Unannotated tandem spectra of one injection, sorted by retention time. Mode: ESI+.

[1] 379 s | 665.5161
ProductMz: 87.0427,251.1734,265.1647,297.0734,305.2492,319.2268,320.2336,321.2397,322.2422,333.1872,335.1266,338.2261,340.2923,355.7764,356.2556,356.7373,364.7521,365.2462,367.2655,368.2625,369.2602,375.2371,381.2405,382.2439,383.2623,384.2517,406.3043,619.4210
intensity: 99,97,158,107,135,708,88,999,268,94,97,100,87,94,90,96,88,115,916,268,87,101,363,195,381,125,107,97

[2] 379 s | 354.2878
ProductMz: 95.0240,101.0719,166.0744,167.1049,171.0459,173.0111,228.1685,263.1996,268.1967,269.1491,271.2057,277.2145,281.2947,286.9926,293.1269,295.2261,310.2149,318.1116,321.2415,324.2744,331.3194,335.7661,336.1753,345.2726,347.2779,352.1850,352.3026,354.2904
intensity: 417,327,349,332,502,538,412,376,412,412,399,394,435,426,349,412,314,551,367,520,372,493,327,403,372,340,323,999

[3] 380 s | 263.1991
ProductMz: 84.9564,115.0310,116.9700,143.0025,161.0158,167.0023,174.0969,179.0291,180.0373,181.0406,183.0318,185.1267,194.1356,203.0880,203.1361,205.0852,205.1280,207.0436,207.2088,212.1424,219.9525,220.9995,221.0667,223.0891,231.1225,232.1596,247.0961,257.1264
intensity: 420,495,429,401,602,252,135,369,103,840,318,490,369,285,387,373,532,107,313,373,359,509,290,187,570,999,201,294

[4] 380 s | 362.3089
ProductMz: 97.0999,113.0235,123.1187,172.1231,183.1720,220.0864,246.1718,263.2287,276.1528,277.2143,284.2665,301.1425,302.1429,303.1826,305.2446,309.2597,310.2567,319.2466,327.2045,327.2730,328.2697,329.2827,331.1884,342.2492,343.2725,345.1247,354.2281,360.2530
intensity: 46,99,49,35,49,29,49,58,45,34,34,138,88,76,37,41,59,34,35,999,230,232,38,36,34,38,34,39

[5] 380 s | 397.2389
ProductMz: 80.9494,125.0253,173.0198,185.0572,185.1302,194.1244,197.1082,207.0993,213.0587,217.0828,227.0706,261.1665,277.1792,299.1685,324.1324,334.2483,336.3324,338.2310,339.2360,354.0238,358.2003,363.2268,375.1660,377.2383,378.2582,381.1845,395.2858,397.2354
intensity: 189,207,196,133,191,135,194,211,275,133,293,137,155,128,245,126,133,149,167,158,124,139,128,144,184,128,999,927

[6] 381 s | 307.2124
ProductMz: 109.0997,121.0185,138.0041,153.0047,155.0196,161.0124,171.0135,171.0452,171.0703,172.9942,191.1434,191.1776,203.0952,223.1162,224.1204,239.1165,240.1133,275.1635,278.2929,281.2540,283.7204,289.2186,292.1875,305.1415,305.2073,305.2444,305.2989,307.2105
intensity: 43,73,37,106,103,45,399,40,46,69,38,36,38,161,44,71,73,50,44,41,39,65,38,35,99,999,83,812

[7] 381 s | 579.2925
ProductMz: 195.1388,205.0867,277.2184,279.1583,283.2620,287.6838,294.3218,295.2253,296.3435,298.2437,301.1403,302.1481,305.2453,306.2556,307.2540,321.2334,325.2775,327.1948,329.1702,337.1285,345.7263,404.2216,415.2511,421.3166,569.0726,570.5333,577.3065,577.4460
intensity: 88,96,97,105,90,76,72,84,79,95,999,112,92,69,140,207,99,71,59,57,85,59,93,76,67,79,65,85

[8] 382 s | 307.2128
ProductMz: 101.0598,108.0774,121.0117,122.0934,137.0076,138.0547,139.0296,153.0041,153.0875,155.0159,156.0211,171.0124,172.0134,183.0710,205.1398,207.1413,221.1394,223.1178,239.1127,241.1293,246.1821,257.1399,288.9821,303.1643,305.2061,305.2451,305.2940,307.2139
intensity: 56,46,59,34,113,35,31,55,35,94,47,134,70,38,51,51,42,67,184,33,51,31,38,40,241,999,50,765

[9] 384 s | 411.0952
ProductMz: 178.0908,182.1440,185.1217,203.1450,210.0165,215.1434,226.0414,226.9730,234.1359,247.2059,297.2460,305.2440,341.7700,342.7682,350.2928,351.2686,359.2838,359.7742,359.9192,360.2916,368.1051,368.2823,368.7845,369.2884,394.2978,408.3049,409.2722,411.0921
intensity: 87,65,70,58,56,73,91,54,94,55,65,89,69,73,76,76,210,134,61,113,63,162,132,85,57,64,135,999

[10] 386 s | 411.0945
ProductMz: 152.1096,169.0545,176.1255,180.1789,190.9972,207.0548,210.9875,215.1361,219.1338,233.1358,243.1453,248.9856,252.1548,307.1035,326.2335,340.2408,341.7829,342.1501,346.2153,347.0204,352.2023,359.2870,359.7821,368.1433,368.2919,368.7988,409.2734,411.0953
intensity: 124,116,188,131,127,119,168,122,124,119,156,128,192,121,155,137,147,122,130,122,153,200,296,140,999,141,543,292

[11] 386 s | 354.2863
ProductMz: 93.0366,109.0960,115.1109,123.1139,135.1189,159.1227,222.0533,224.1181,239.1574,240.1964,242.1091,247.2154,268.1987,270.3068,273.2580,277.2121,278.0977,281.1605,295.1327,320.1803,320.2120,320.2429,335.2590,337.2209,337.3009,343.7541,352.2902,352.3698
intensity: 526,421,493,401,841,388,526,999,730,362,368,539,440,486,532,394,651,848,881,467,565,362,519,506,572,546,565,697

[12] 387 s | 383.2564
ProductMz: 100.1157,123.1201,162.0924,165.1604,174.1061,188.1257,191.1399,207.1173,235.2030,289.2455,294.2172,313.1797,317.1752,324.3632,326.2590,340.9569,341.1780,347.2958,349.2718,351.2442,363.3316,365.2563,366.2117,367.2108,367.2561,381.2458,381.3265,383.2584
intensity: 56,53,54,58,64,64,61,64,58,67,53,55,49,68,54,51,55,73,113,52,48,53,56,66,56,938,219,999

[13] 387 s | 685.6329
ProductMz: 121.0139,154.0806,171.0156,324.2403,337.2324,338.2404,340.2641,353.2786,357.2685,358.2851,358.7715,366.7721,367.2614,368.2764,369.2784,370.2888,387.2513,388.8911,391.3038,392.3156,393.2948,399.2565,523.4199,643.5869,644.5869,645.5813,683.4435,685.6363
intensity: 101,92,244,74,260,189,84,166,183,82,124,122,225,80,174,105,72,69,570,129,87,238,168,796,178,164,173,999

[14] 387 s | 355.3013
ProductMz: 77.0094,95.0501,99.0455,131.0345,133.0314,158.9692,163.1551,183.0061,209.2257,211.0245,224.9017,227.1111,276.1566,293.2389,295.2205,309.1577,327.2803,332.3379,337.2314,337.2744,339.2330,339.3357,351.2007,353.2114,353.2409,353.2834,353.3554,353.4324
intensity: 147,143,102,130,93,107,96,152,150,116,122,180,120,99,140,147,115,163,130,129,409,119,116,125,283,999,475,135

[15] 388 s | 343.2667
ProductMz: 95.0850,95.1265,97.1009,109.1040,117.0442,123.1194,131.0559,159.0598,171.0837,175.0731,175.1528,199.1193,222.2389,284.2191,289.0688,294.7278,297.1513,301.1407,303.2320,313.2309,323.2443,324.2351,325.2313,325.2632,326.2492,327.2718,341.2470,343.2661
intensity: 335,79,140,145,132,152,69,82,75,93,85,113,82,95,71,117,75,85,102,71,228,98,109,474,117,736,325,999

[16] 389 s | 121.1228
ProductMz: 79.0759,93.0722,103.1123
intensity: 362,143,999

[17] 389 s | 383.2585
ProductMz: 95.0843,139.1114,141.1264,171.0612,194.1640,219.0535,219.1220,229.9871,233.1249,239.1668,257.1252,270.1894,285.0158,288.0737,297.0974,309.1617,323.2478,342.1544,342.2716,345.3168,350.2819,361.2898,363.3179,365.3146,366.3050,381.2428,381.3343,383.2569
intensity: 62,52,49,45,65,52,51,52,67,52,54,62,46,43,49,42,43,60,54,62,45,59,86,42,42,989,173,999

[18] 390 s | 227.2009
ProductMz: 85.0668,90.9747,95.0877,127.0753,137.1284,144.9337,151.1455,167.1770,171.1413,185.1214,185.9711,191.1848,209.1930,213.0395,214.2380,221.1441,223.2062
intensity: 629,458,146,395,551,390,307,853,278,346,331,215,999,390,522,405,380

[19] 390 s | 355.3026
ProductMz: 91.0190,95.0147,97.1032,113.0237,169.1635,201.1026,222.0489,227.1151,252.1338,256.2765,259.1144,288.9980,291.2296,303.3035,309.2852,314.2567,321.2703,328.1792,329.1742,335.2631,337.2787,339.2474,339.3288,342.2513,353.2124,353.2816,353.3533,355.2987
intensity: 158,170,142,132,112,162,143,127,139,153,120,107,109,112,160,155,143,139,125,110,120,132,143,160,188,996,282,999

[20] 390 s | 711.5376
ProductMz: 185.1278,337.2357,365.2468,366.2700,367.2643,368.2699,369.2797,370.2821,397.2329,399.2450,697.4922
intensity: 21,46,56,25,999,198,151,29,50,30,21

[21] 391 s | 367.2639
ProductMz: 167.0712,171.0119,193.1160,239.1131,248.0002,289.2027,307.1751,307.2122,308.2171,308.2645,312.2792,329.2845,330.2879,336.2351,347.2409,347.7455,348.2216,349.2586,365.1328,365.1959,365.2557,367.2636
intensity: 6,12,6,12,5,7,6,149,30,13,7,5,23,5,10,7,5,14,11,6,14,999

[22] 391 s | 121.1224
ProductMz: 74.9386,79.0762,102.9690,103.1119,121.1226
intensity: 103,625,145,666,999

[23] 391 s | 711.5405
ProductMz: 337.2329,365.2431,367.2639,367.3217,368.2655,369.2767,381.2406,395.3029,399.2533
intensity: 24,61,999,38,188,139,25,39,37

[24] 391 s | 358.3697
ProductMz: 85.1056,93.0685,97.0659,101.0677,102.0547,109.0977,113.0258,133.0396,150.9724,167.0776,171.0477,191.1492,210.1295,231.1359,251.2315,255.2037,263.2420,299.2039,300.2512,311.1649,323.2396,323.2704,327.2933,341.2488,343.2704,350.2682,355.1218,358.3704
intensity: 69,80,53,55,52,53,72,83,64,56,57,60,51,59,136,51,60,54,67,73,265,54,59,280,111,69,56,999

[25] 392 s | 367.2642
ProductMz: 78.0033,97.0212,101.0645,109.1019,157.1554,171.0177,177.1378,206.1030,223.1149,233.1958,239.1143,253.1949,253.2858,305.2394,307.2111,307.2682,308.2129,309.2115,330.2855,331.2906,332.3044,347.2341,349.2600,357.2490,365.1349,365.2521,367.2645
intensity: 5,6,7,6,6,8,5,6,8,6,19,5,7,6,108,6,22,9,23,12,5,13,14,5,11,39,999

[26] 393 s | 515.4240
ProductMz: 95.0147,145.1122,166.0806,194.1363,195.7804,207.1060,215.1305,253.1541,259.1234,267.1371,277.2153,285.2583,317.1324,327.1473,339.9698,350.2746,359.2827,364.2599,367.7698,368.2849,368.7874,378.2895,391.3120,399.2273,435.2803,475.4037,496.4016,513.3585
intensity: 529,487,404,475,479,458,483,624,395,470,679,462,466,629,387,450,999,579,458,874,520,487,404,524,433,691,441,720

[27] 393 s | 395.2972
ProductMz: 85.0668,87.0428,111.0571,115.0769,134.0302,135.1135,155.0477,177.0531,190.0976,199.0444,213.0524,215.1324,220.8920,273.1734,281.2462,303.2979,305.2122,321.1838,341.2546,354.2948,361.2514,361.3144,363.3366,364.2432,364.8777,393.2420,393.3097,395.2932
intensity: 65,74,92,106,76,72,72,109,75,84,86,76,89,94,75,75,75,63,132,79,76,65,94,123,70,79,164,999

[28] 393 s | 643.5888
ProductMz: 155.0149,171.0176,178.0258,227.1814,265.0176,283.1760,305.2444,313.2502,319.2207,319.2500,323.2511,337.2363,350.3729,362.2699,367.2578,369.2734,370.2845,389.2945,391.3099,392.3058,403.2799,443.2024,478.1993,478.8824,507.9295,601.4071,641.5718,643.5956
intensity: 173,659,204,185,211,198,259,185,287,163,175,257,173,163,474,252,307,323,463,298,230,163,162,162,173,173,189,999

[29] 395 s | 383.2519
ProductMz: 99.0793,101.0689,114.0965,127.0246,172.0439,183.0498,189.0423,197.0085,212.1457,212.8636,227.0247,227.1206,241.1180,258.8643,307.1106,325.1489,326.7472,331.2970,342.2782,347.3120,349.2019,364.3188,365.2539,367.2755,367.3086,381.2416,381.3338,383.2551
intensity: 109,92,139,157,128,99,96,113,115,107,102,130,100,90,133,97,86,121,107,91,83,97,85,82,85,911,417,999

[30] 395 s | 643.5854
ProductMz: 97.1092,109.0263,137.0073,139.0203,155.0124,171.0142,173.0103,195.0988,204.0939,292.1508,297.6978,303.2430,312.2483,315.7283,321.2474,323.2072,329.1811,331.2220,337.2356,389.2865,391.3146,392.3069,407.2977,478.3932,478.8928,640.5668,641.5486,643.5917
intensity: 157,138,221,246,181,431,213,151,172,140,156,139,168,171,217,195,148,142,177,156,417,217,487,254,151,267,170,999

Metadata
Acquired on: maXis
Run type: blank
Method: C18 reverse phase, ESI positive, maXis
Title: Shiseido skin samples
Keywords: skin, beauty products
